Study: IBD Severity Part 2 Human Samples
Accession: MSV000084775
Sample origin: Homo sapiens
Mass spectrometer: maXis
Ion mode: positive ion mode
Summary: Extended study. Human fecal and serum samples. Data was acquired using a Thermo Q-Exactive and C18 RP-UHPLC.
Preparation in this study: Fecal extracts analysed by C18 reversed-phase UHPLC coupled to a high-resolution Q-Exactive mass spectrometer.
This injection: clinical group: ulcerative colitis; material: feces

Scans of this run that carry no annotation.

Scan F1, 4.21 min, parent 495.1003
```text
> 431.127 14
> 370.079 24
> 367.168 9
> 338.087 8
> 306.116 15
> 305.102 31
> 304.095 88
> 289.111 6
> 274.118 11
> 273.114 23
> 272.107 46
> 234.042 12
> 233.038 28
> 197.080 6
> 170.080 9
> 169.076 100
> 157.074 6
> 94.052 27
```

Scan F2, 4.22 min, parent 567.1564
```text
> 565.386 1
> 564.357 1
> 553.143 1
> 551.131 9
> 550.136 33
> 549.134 100
> 501.159 2
> 486.181 1
> 485.171 4
> 457.167 2
> 408.841 1
> 317.117 2
> 302.931 1
> 263.120 2
> 262.117 12
> 261.113 41
```

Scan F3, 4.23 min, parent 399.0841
```text
> 381.064 9
> 318.107 16
> 317.103 100
> 315.090 6
> 289.105 3
> 255.041 5
> 224.057 3
> 223.050 10
> 183.079 10
> 182.071 4
> 170.081 9
> 169.076 49
> 167.059 5
> 165.029 16
> 147.019 15
> 139.054 9
> 119.013 44
> 94.053 16
```

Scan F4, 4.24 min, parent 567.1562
```text
> 552.139 1
> 551.134 9
> 550.138 34
> 549.134 100
> 501.167 2
> 486.174 3
> 485.174 6
> 457.171 1
> 263.123 2
> 262.117 15
> 261.113 62
```

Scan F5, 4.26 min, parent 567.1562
```text
> 552.135 2
> 551.138 11
> 550.136 36
> 549.135 100
> 521.139 2
> 486.178 7
> 485.172 20
> 457.172 4
> 434.108 1
> 370.142 2
> 263.125 6
> 262.121 27
> 261.113 20
```

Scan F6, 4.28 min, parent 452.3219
```text
> 408.323 11
> 407.307 14
> 406.306 30
> 371.271 3
> 314.031 3
> 250.936 5
> 222.162 3
> 158.081 2
> 157.078 9
> 156.077 53
> 139.050 3
> 113.095 2
> 112.087 7
> 111.074 10
> 110.071 100
> 95.060 13
> 93.045 3
> 83.062 6
```

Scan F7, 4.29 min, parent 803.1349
```text
> 801.183 3
> 800.297 3
> 800.164 4
> 799.164 7
> 644.006 3
> 622.028 3
> 551.295 3
> 488.158 3
> 326.116 9
> 325.114 100
> 320.226 10
> 319.228 35
> 289.089 6
> 164.064 3
> 163.061 40
> 145.049 32
> 127.037 5
> 85.030 6
```

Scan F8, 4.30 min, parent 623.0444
```text
> 602.028 5
> 558.018 36
> 541.010 13
> 540.007 100
> 477.990 43
> 475.994 23
> 457.986 6
> 455.988 20
> 415.973 11
> 413.975 14
> 393.970 26
> 373.175 6
> 353.956 4
> 331.955 7
> 289.947 8
> 274.934 5
```

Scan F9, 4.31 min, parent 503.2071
```text
> 456.976 4
> 438.965 3
> 431.171 16
> 424.171 4
> 423.174 13
> 423.075 3
> 422.673 41
> 422.169 100
> 399.665 9
> 399.169 16
> 350.151 6
> 279.040 5
> 272.065 11
> 263.060 11
> 243.020 5
> 145.051 7
> 127.041 14
> 97.028 5
```

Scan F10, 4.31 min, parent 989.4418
```text
> 693.641 50
> 644.003 62
> 575.233 100
> 145.047 51
```

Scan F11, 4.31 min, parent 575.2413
```text
> 504.121 19
> 455.933 22
> 400.081 23
> 399.078 24
> 381.062 62
> 343.136 89
> 315.141 20
> 299.142 46
> 274.101 21
> 273.094 100
> 255.084 92
> 180.109 34
> 142.940 25
```

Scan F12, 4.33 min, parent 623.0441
```text
> 558.015 32
> 541.009 13
> 540.005 100
> 478.991 4
> 477.991 45
> 475.996 19
> 457.980 6
> 455.988 17
> 415.972 17
> 413.976 12
> 393.974 23
> 353.954 5
> 351.961 8
> 331.957 7
> 311.945 5
```

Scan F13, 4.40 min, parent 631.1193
```text
> 615.094 15
> 614.102 34
> 613.096 100
> 550.135 9
> 549.134 20
> 457.085 7
> 456.081 20
> 455.081 69
> 412.283 7
> 407.112 6
> 392.124 13
> 391.120 63
> 374.093 7
> 365.047 9
> 364.109 12
> 363.120 12
> 300.077 6
> 95.060 9
```

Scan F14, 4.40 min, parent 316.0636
```text
> 307.050 18
> 305.094 5
> 300.075 11
> 299.073 10
> 298.071 10
> 287.079 14
> 271.084 6
> 245.046 5
> 223.053 7
> 198.029 5
> 183.078 5
> 182.066 12
> 176.026 11
> 169.076 16
> 157.005 8
> 95.059 6
> 94.053 100
> 93.048 5
```

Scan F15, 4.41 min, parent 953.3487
```text
> 573.259 3
> 572.256 10
> 563.775 2
> 561.256 2
> 560.262 7
> 558.246 4
> 557.240 2
> 556.245 10
> 555.247 25
> 554.246 100
> 476.171 6
> 475.173 12
> 401.065 2
> 400.085 2
> 399.076 15
> 398.987 1
> 382.070 2
> 299.139 5
```

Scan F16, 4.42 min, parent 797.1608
```text
> 402.076 1
> 401.076 9
> 400.079 28
> 399.077 100
> 383.066 2
> 382.069 5
> 381.066 25
> 335.115 2
> 317.104 1
```

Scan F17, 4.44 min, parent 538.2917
```text
> 536.235 5
> 522.274 5
> 521.275 7
> 520.269 17
> 504.266 8
> 503.261 10
> 502.259 47
> 485.249 18
> 484.251 70
> 414.271 14
> 413.266 43
> 396.259 15
> 395.255 45
> 377.243 6
> 359.234 7
> 337.254 8
> 319.242 5
> 148.004 100
```

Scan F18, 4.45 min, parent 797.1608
```text
> 402.078 1
> 401.076 7
> 400.079 24
> 399.076 100
> 383.065 1
> 382.069 5
> 381.066 22
> 335.114 1
```

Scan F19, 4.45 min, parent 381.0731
```text
> 273.052 19
> 257.056 19
> 255.039 8
> 241.063 6
> 239.046 7
> 224.057 5
> 223.049 18
> 213.065 17
> 185.070 7
> 169.075 15
> 165.029 29
> 157.077 6
> 147.019 40
> 139.054 31
> 134.022 6
> 119.013 100
> 94.053 38
> 91.018 19
```

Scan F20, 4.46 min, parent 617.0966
```text
> 588.282 4
> 587.284 18
> 554.255 4
> 540.006 6
> 473.046 13
> 465.221 5
> 464.217 12
> 456.034 7
> 455.034 38
> 437.025 9
> 402.078 5
> 401.075 6
> 400.077 29
> 399.076 100
> 383.065 5
> 382.063 4
> 381.065 21
> 335.120 6
```

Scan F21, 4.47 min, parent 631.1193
```text
> 616.094 9
> 615.095 29
> 614.098 38
> 613.097 100
> 549.129 11
> 455.079 26
> 430.294 14
> 423.111 9
> 413.287 40
> 412.285 93
> 409.128 10
> 391.119 35
> 363.116 11
> 338.257 18
> 337.251 58
> 335.119 11
> 319.243 26
> 213.164 10
```

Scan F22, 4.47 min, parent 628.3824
```text
> 625.036 6
> 614.099 22
> 613.096 91
> 560.267 7
> 455.078 18
> 431.297 6
> 430.295 22
> 422.105 8
> 413.288 26
> 412.285 100
> 409.132 8
> 392.129 6
> 391.121 19
> 381.063 6
> 338.255 9
> 337.254 44
> 319.241 11
> 227.145 9
```

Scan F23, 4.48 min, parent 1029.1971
```text
> 873.033 4
> 645.060 3
> 633.105 22
> 632.111 31
> 631.105 100
> 613.098 5
> 467.318 5
> 466.315 15
> 449.310 4
> 448.308 9
> 430.295 13
> 421.056 4
> 413.293 4
> 412.286 10
> 401.076 7
> 400.075 17
> 399.076 98
> 381.066 5
```

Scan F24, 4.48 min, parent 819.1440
```text
> 474.050 3
> 473.042 13
> 456.041 6
> 455.035 17
> 439.073 4
> 438.028 3
> 437.023 9
> 423.059 5
> 422.062 17
> 421.059 47
> 403.052 7
> 401.075 10
> 400.078 21
> 399.076 100
> 382.073 5
> 381.065 31
> 335.112 2
> 317.102 3
```

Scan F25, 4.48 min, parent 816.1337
```text
> 455.039 2
> 439.067 2
> 423.060 2
> 422.062 8
> 421.058 63
> 402.064 1
> 401.076 6
> 400.081 22
> 399.076 100
> 399.024 2
> 381.066 3
```

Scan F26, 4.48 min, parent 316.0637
```text
> 314.228 20
> 307.053 35
> 298.078 17
> 274.061 11
> 259.087 8
> 256.137 30
> 255.157 13
> 228.046 25
> 227.119 10
> 213.069 9
> 210.129 14
> 195.042 13
> 169.076 26
> 153.129 17
> 145.021 10
> 94.052 100
> 85.028 35
> 67.041 15
```

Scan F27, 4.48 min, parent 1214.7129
```text
> 837.113 3
> 836.094 2
> 835.094 4
> 820.123 3
> 819.119 6
> 439.068 4
> 422.063 4
> 421.058 43
> 402.064 2
> 401.077 10
> 400.079 20
> 399.076 100
> 399.001 2
```

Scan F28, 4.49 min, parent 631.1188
```text
> 615.098 13
> 614.098 35
> 613.095 100
> 473.090 5
> 456.088 6
> 455.079 19
> 440.110 5
> 430.295 8
> 423.103 5
> 422.103 6
> 413.293 8
> 412.285 24
> 392.121 5
> 391.122 13
> 390.109 6
> 364.118 5
> 337.252 10
> 319.244 5
```

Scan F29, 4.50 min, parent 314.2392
```text
> 308.122 7
> 298.078 12
> 270.078 7
> 258.076 9
> 255.163 7
> 228.047 9
> 213.072 20
> 195.045 11
> 157.048 15
> 154.067 10
> 145.021 18
> 139.053 12
> 100.022 8
> 99.013 7
> 94.052 60
> 85.028 100
> 78.036 7
> 67.042 14
```

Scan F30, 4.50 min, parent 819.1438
```text
> 714.146 5
> 473.044 16
> 457.027 5
> 456.034 5
> 455.030 21
> 439.071 5
> 438.038 5
> 423.063 5
> 422.064 25
> 421.056 100
> 403.045 11
> 401.071 12
> 400.078 25
> 399.075 100
> 393.047 5
> 382.065 10
> 381.063 42
> 336.111 5
```

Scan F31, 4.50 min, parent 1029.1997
```text
> 634.114 8
> 633.108 30
> 632.107 32
> 631.106 100
> 466.318 5
> 448.303 5
> 443.037 6
> 422.056 6
> 421.058 10
> 412.285 5
> 401.076 7
> 400.077 26
> 399.080 69
> 381.068 5
```

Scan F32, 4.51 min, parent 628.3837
```text
> 614.097 32
> 613.093 94
> 567.143 11
> 550.134 8
> 549.134 36
> 486.174 10
> 485.171 67
> 473.091 13
> 455.085 17
> 430.294 7
> 413.287 9
> 412.289 13
> 410.131 11
> 409.131 53
> 392.119 24
> 391.119 100
> 337.251 7
> 95.060 9
```

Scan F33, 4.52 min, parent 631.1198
```text
> 614.096 4
> 613.097 8
> 567.142 6
> 551.133 2
> 550.136 8
> 549.133 24
> 487.179 2
> 486.174 13
> 485.172 41
> 473.092 5
> 455.082 4
> 424.119 2
> 410.133 11
> 409.129 37
> 393.126 5
> 392.123 29
> 391.119 100
> 95.061 5
```

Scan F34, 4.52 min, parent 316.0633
```text
> 299.082 12
> 298.076 25
> 275.071 15
> 259.103 10
> 258.103 30
> 257.091 9
> 242.083 8
> 228.045 13
> 227.069 46
> 199.074 26
> 169.075 14
> 165.059 10
> 121.038 10
> 95.060 26
> 94.053 100
> 85.028 13
> 78.034 10
> 67.042 10
```

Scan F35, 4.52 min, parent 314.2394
```text
> 298.074 26
> 258.100 34
> 257.098 14
> 244.097 13
> 243.091 15
> 242.085 18
> 241.074 15
> 213.070 18
> 199.076 16
> 198.067 12
> 170.072 18
> 165.059 18
> 164.049 14
> 95.059 26
> 94.053 100
> 85.029 29
> 78.034 14
> 67.042 17
```

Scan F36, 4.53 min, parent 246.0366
```text
> 228.233 100
> 202.218 22
> 124.089 41
> 106.086 60
> 102.093 59
> 88.076 75
> 84.956 25
> 70.064 35
```

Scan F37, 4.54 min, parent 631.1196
```text
> 613.097 4
> 568.150 2
> 567.143 5
> 550.136 8
> 549.135 21
> 486.175 14
> 485.173 41
> 473.092 5
> 455.081 3
> 424.115 2
> 411.138 2
> 410.133 11
> 409.130 39
> 393.125 5
> 392.123 29
> 391.120 100
> 228.077 2
> 95.061 6
```

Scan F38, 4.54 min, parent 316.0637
```text
> 314.231 12
> 298.074 27
> 275.071 24
> 259.107 11
> 258.103 36
> 257.096 15
> 245.107 11
> 237.049 11
> 228.070 11
> 228.046 14
> 227.070 50
> 199.074 32
> 157.049 10
> 121.039 11
> 95.060 27
> 94.052 100
> 85.028 24
> 78.034 10
```

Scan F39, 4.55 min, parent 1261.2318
```text
> 644.024 2
> 643.995 2
> 634.112 3
> 633.113 10
> 632.110 40
> 631.107 100
```

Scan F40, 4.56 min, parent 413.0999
```text
> 396.081 20
> 395.080 88
> 331.119 14
> 329.103 11
> 273.052 24
> 257.057 17
> 239.044 11
> 227.082 23
> 223.051 31
> 165.030 19
> 147.018 25
> 139.055 18
> 137.025 17
> 119.012 24
> 110.047 13
> 109.071 15
> 108.068 100
> 80.050 12
```

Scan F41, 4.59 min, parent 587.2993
```text
> 466.235 19
> 465.223 36
> 464.218 64
> 463.210 100
> 462.202 92
> 422.242 9
> 419.214 16
> 406.211 11
> 404.195 21
> 392.198 12
> 391.185 15
> 390.182 24
> 346.184 12
> 343.168 15
> 331.171 17
> 301.159 10
> 299.136 10
> 297.124 11
```

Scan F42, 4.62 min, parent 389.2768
```text
> 371.258 49
> 353.247 100
> 336.240 28
> 335.237 73
> 317.226 29
> 229.158 38
> 227.143 43
> 225.163 34
> 211.148 30
> 197.132 30
> 185.131 54
> 173.133 34
> 159.116 40
> 157.101 32
> 133.102 35
> 121.065 30
> 119.086 28
> 107.086 39
```

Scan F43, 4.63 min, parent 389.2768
```text
> 371.259 44
> 353.247 100
> 335.238 54
> 259.171 38
> 229.160 45
> 227.145 86
> 225.164 38
> 197.133 44
> 185.132 54
> 159.117 60
> 157.101 52
> 145.102 61
> 133.101 39
> 131.085 37
> 119.086 68
> 107.085 63
> 95.086 62
> 93.070 58
```

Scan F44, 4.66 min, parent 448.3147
```text
> 313.217 59
> 239.050 63
> 197.130 100
> 159.116 54
> 146.023 57
> 107.051 66
> 85.027 58
> 76.039 64
```

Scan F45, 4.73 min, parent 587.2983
```text
> 465.225 5
> 464.215 39
> 463.208 72
> 462.202 100
> 445.201 7
> 420.227 7
> 419.220 15
> 405.199 9
> 404.198 30
> 403.193 8
> 390.181 18
> 361.207 7
> 360.207 16
> 355.263 6
> 346.190 16
> 344.178 16
> 343.162 7
> 331.170 6
```

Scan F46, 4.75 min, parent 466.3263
```text
> 413.289 31
> 412.285 74
> 337.254 100
> 319.242 80
> 243.176 30
> 227.179 32
> 227.143 49
> 225.163 46
> 213.165 47
> 211.150 38
> 209.132 46
> 199.149 52
> 183.116 42
> 161.132 30
> 158.082 45
> 147.117 36
> 119.086 30
> 76.039 37
```

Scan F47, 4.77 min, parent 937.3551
```text
> 488.297 5
> 477.183 5
> 476.177 23
> 475.172 100
> 468.322 6
> 467.317 11
> 466.318 10
> 450.308 7
> 449.308 8
> 448.306 9
> 432.305 5
> 431.300 9
> 430.295 10
> 414.294 6
> 413.291 10
> 412.285 10
> 300.138 4
> 299.141 26
```

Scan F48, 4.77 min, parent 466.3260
```text
> 413.288 34
> 412.285 99
> 338.256 31
> 337.253 100
> 320.246 19
> 319.242 60
> 227.179 18
> 227.144 44
> 225.164 14
> 213.164 38
> 211.148 19
> 209.133 47
> 199.148 31
> 185.132 15
> 159.117 19
> 158.081 29
> 107.086 14
> 76.040 14
```

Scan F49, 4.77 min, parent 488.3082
```text
> 486.252 42
> 471.291 26
> 470.290 100
> 452.277 9
> 431.279 10
> 414.271 33
> 413.267 98
> 412.285 64
> 338.256 16
> 337.253 41
> 320.247 9
> 319.242 28
> 227.179 11
> 227.145 14
> 225.165 9
> 209.132 22
> 199.147 9
> 158.082 14
```

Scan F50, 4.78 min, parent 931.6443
```text
> 475.170 7
> 468.322 5
> 467.320 27
> 466.317 96
> 450.316 3
> 449.310 16
> 448.306 55
> 432.303 5
> 431.299 26
> 430.296 100
> 414.288 3
> 413.289 20
> 412.285 79
> 338.257 2
> 337.254 8
> 319.244 1
> 299.139 2
```

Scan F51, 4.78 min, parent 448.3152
```text
> 412.285 62
> 338.257 25
> 337.253 100
> 320.247 23
> 319.241 51
> 229.158 16
> 227.179 23
> 227.144 54
> 213.165 42
> 211.148 37
> 209.133 61
> 199.149 31
> 185.134 19
> 171.117 28
> 159.117 37
> 158.079 35
> 157.101 23
> 133.101 25
```

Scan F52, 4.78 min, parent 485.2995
```text
> 474.257 2
> 470.289 9
> 466.315 4
> 448.307 6
> 431.298 10
> 430.296 27
> 414.290 7
> 413.285 31
> 412.286 100
> 338.256 7
> 337.253 34
> 320.247 3
> 319.242 10
> 227.143 6
> 213.164 3
> 209.131 3
> 199.149 2
> 158.081 4
```

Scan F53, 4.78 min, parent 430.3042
```text
> 412.286 55
> 337.255 100
> 319.243 60
> 295.243 30
> 229.158 21
> 227.176 35
> 227.143 45
> 213.163 51
> 209.134 50
> 199.149 51
> 173.130 21
> 159.115 33
> 158.083 57
> 157.101 44
> 147.116 24
> 145.101 29
> 133.100 22
> 131.085 21
```

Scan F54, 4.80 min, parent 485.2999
```text
> 483.259 7
> 471.297 3
> 470.287 11
> 448.307 5
> 431.296 7
> 430.297 37
> 414.289 5
> 413.286 32
> 412.284 100
> 338.261 5
> 337.253 39
> 320.245 6
> 319.242 10
> 227.181 4
> 223.144 3
> 209.134 4
> 173.133 4
> 159.120 4
```

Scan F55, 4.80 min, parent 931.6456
```text
> 522.236 4
> 520.231 13
> 489.306 4
> 488.325 4
> 488.296 3
> 475.172 32
> 468.324 5
> 467.323 29
> 466.315 93
> 449.307 13
> 448.307 62
> 432.299 7
> 431.300 31
> 430.295 100
> 413.285 15
> 412.284 92
> 337.251 11
> 299.138 5
```

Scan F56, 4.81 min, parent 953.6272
```text
> 878.487 3
> 861.540 2
> 860.520 4
> 745.369 2
> 714.408 2
> 578.199 2
> 563.213 3
> 549.283 2
> 544.818 2
> 514.303 2
> 504.259 5
> 490.307 8
> 489.300 29
> 488.298 100
> 467.318 4
> 449.307 4
> 431.276 2
> 430.297 3
```

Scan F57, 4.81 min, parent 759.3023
```text
> 742.286 6
> 741.278 9
> 723.256 2
> 625.273 3
> 585.259 7
> 584.260 33
> 583.256 100
> 565.238 2
> 524.236 2
> 523.234 3
> 504.253 2
> 473.155 3
> 412.292 2
> 379.294 2
> 299.143 3
> 298.131 3
> 297.125 14
> 280.109 1
```

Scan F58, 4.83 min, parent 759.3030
```text
> 743.273 4
> 742.289 13
> 741.279 26
> 724.263 4
> 723.257 5
> 679.281 7
> 626.274 3
> 625.274 7
> 586.262 4
> 584.260 46
> 583.255 100
> 565.240 3
> 523.234 4
> 473.154 7
> 455.145 3
> 298.129 4
> 297.125 16
> 279.111 6
```

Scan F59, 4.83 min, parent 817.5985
```text
> 602.229 2
> 519.656 2
> 483.264 2
> 466.264 2
> 399.067 2
> 391.277 3
> 374.279 23
> 373.274 100
> 357.268 5
> 356.265 18
> 355.261 80
> 338.260 3
> 337.257 7
> 319.252 3
> 261.184 4
> 247.168 2
> 211.151 2
```

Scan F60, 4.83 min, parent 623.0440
```text
> 558.019 38
> 541.009 10
> 540.006 100
> 477.989 38
> 475.993 20
> 457.980 4
> 455.985 13
> 415.968 10
> 413.977 7
> 393.970 12
> 353.954 5
> 351.958 7
> 331.952 7
> 291.938 4
> 289.947 5
```

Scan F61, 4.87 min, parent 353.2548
```text
> 297.184 35
> 285.184 27
> 253.158 30
> 245.152 32
> 235.149 51
> 225.168 29
> 209.133 42
> 197.132 37
> 196.124 43
> 185.132 40
> 183.116 51
> 171.116 41
> 170.109 43
> 169.101 40
> 157.101 42
> 145.102 66
> 143.086 100
> 119.085 27
```

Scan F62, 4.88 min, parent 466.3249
```text
> 463.238 6
> 454.241 3
> 447.272 29
> 446.250 3
> 445.230 9
> 430.264 8
> 429.261 100
> 427.209 3
> 412.281 4
> 354.253 5
> 353.244 17
> 335.230 6
> 297.184 3
> 285.187 4
> 227.144 3
> 209.133 4
> 159.119 4
> 133.101 5
```

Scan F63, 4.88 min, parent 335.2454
```text
> 317.226 8
> 228.149 11
> 227.145 14
> 223.146 9
> 210.138 11
> 209.133 100
> 199.150 9
> 197.131 8
> 194.109 20
> 193.101 15
> 183.118 22
> 182.101 8
> 179.087 20
> 168.094 9
> 155.086 9
> 143.086 10
> 131.086 8
> 117.067 11
```

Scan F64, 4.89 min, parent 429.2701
```text
> 427.216 100
> 410.214 20
> 409.208 39
> 409.097 15
> 371.257 21
> 354.252 25
> 353.245 45
> 336.242 10
> 335.237 26
> 317.224 14
> 253.159 18
> 245.152 11
> 233.087 10
> 227.144 12
> 225.165 13
> 159.118 14
> 145.101 12
> 122.085 12
```

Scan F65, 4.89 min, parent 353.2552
```text
> 297.185 43
> 235.148 59
> 227.144 25
> 225.164 33
> 210.141 30
> 209.132 48
> 199.148 27
> 197.132 34
> 196.125 36
> 185.132 57
> 183.117 56
> 171.116 34
> 170.108 45
> 169.102 38
> 157.102 61
> 155.087 35
> 145.101 81
> 143.086 100
```

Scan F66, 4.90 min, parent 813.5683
```text
> 810.299 2
> 408.282 7
> 407.279 24
> 391.274 3
> 390.272 26
> 389.268 81
> 373.267 4
> 372.261 17
> 371.258 59
> 355.256 7
> 354.251 24
> 353.248 100
> 336.239 5
> 335.237 23
> 317.224 3
> 272.174 3
> 271.168 11
> 245.153 6
```

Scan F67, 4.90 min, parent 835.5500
```text
> 629.891 2
> 629.388 1
> 448.276 5
> 447.271 19
> 435.254 1
> 431.272 8
> 430.264 28
> 429.261 100
> 428.250 1
> 427.247 4
> 426.754 1
> 389.267 1
> 353.249 2
```

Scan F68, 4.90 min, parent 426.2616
```text
> 417.748 6
> 417.243 12
> 409.098 28
> 408.241 8
> 399.733 6
> 399.232 9
> 389.266 11
> 372.262 7
> 371.259 40
> 354.251 22
> 353.247 100
> 336.239 8
> 335.238 33
> 317.225 11
> 285.186 6
> 271.169 12
> 245.154 9
> 243.137 6
```

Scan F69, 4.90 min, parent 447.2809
```text
> 445.227 100
> 428.225 12
> 427.212 36
> 409.204 27
> 408.748 12
> 372.260 9
> 371.257 9
> 353.252 39
> 335.234 18
> 285.184 11
> 271.165 13
> 253.165 14
> 159.117 9
> 148.060 27
> 147.119 10
> 130.052 23
> 102.055 13
> 84.046 9
```

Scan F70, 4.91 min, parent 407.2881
```text
> 354.251 33
> 353.248 94
> 335.239 37
> 308.247 27
> 307.242 100
> 243.138 96
> 227.144 27
> 225.166 33
> 213.164 79
> 211.149 25
> 199.147 43
> 197.133 73
> 159.117 27
> 157.102 39
> 145.102 56
> 143.086 27
> 119.085 29
> 105.070 32
```

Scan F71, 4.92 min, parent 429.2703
```text
> 427.217 100
> 410.206 33
> 409.211 46
> 409.097 73
> 391.197 29
> 372.267 28
> 371.266 28
> 354.249 45
> 353.248 51
> 336.252 32
> 335.240 35
> 241.097 34
> 223.047 29
> 213.164 40
> 191.104 28
> 122.084 81
> 121.077 36
> 119.014 33
```

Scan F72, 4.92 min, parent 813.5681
```text
> 408.280 19
> 407.278 59
> 391.275 4
> 390.271 25
> 389.267 84
> 387.255 3
> 373.261 2
> 372.261 20
> 371.258 58
> 354.250 28
> 353.248 100
> 353.172 2
> 336.241 5
> 335.236 22
> 327.892 2
> 317.224 4
> 271.172 9
> 253.156 3
```

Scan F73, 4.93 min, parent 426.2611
```text
> 417.240 14
> 410.100 12
> 409.098 39
> 408.974 9
> 408.245 8
> 389.266 21
> 371.258 26
> 354.252 26
> 353.246 100
> 336.240 16
> 335.239 37
> 271.170 17
> 253.159 11
> 245.156 26
> 213.163 8
> 193.122 12
> 157.098 8
> 151.116 9
```

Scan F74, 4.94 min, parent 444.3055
```text
> 427.212 8
> 353.248 5
> 335.233 6
> 261.223 7
> 251.095 9
> 159.116 11
> 155.107 6
> 148.060 41
> 147.120 10
> 133.101 10
> 131.047 10
> 130.049 100
> 109.104 7
> 102.055 21
> 95.087 18
> 89.059 6
> 84.045 62
> 81.071 7
```
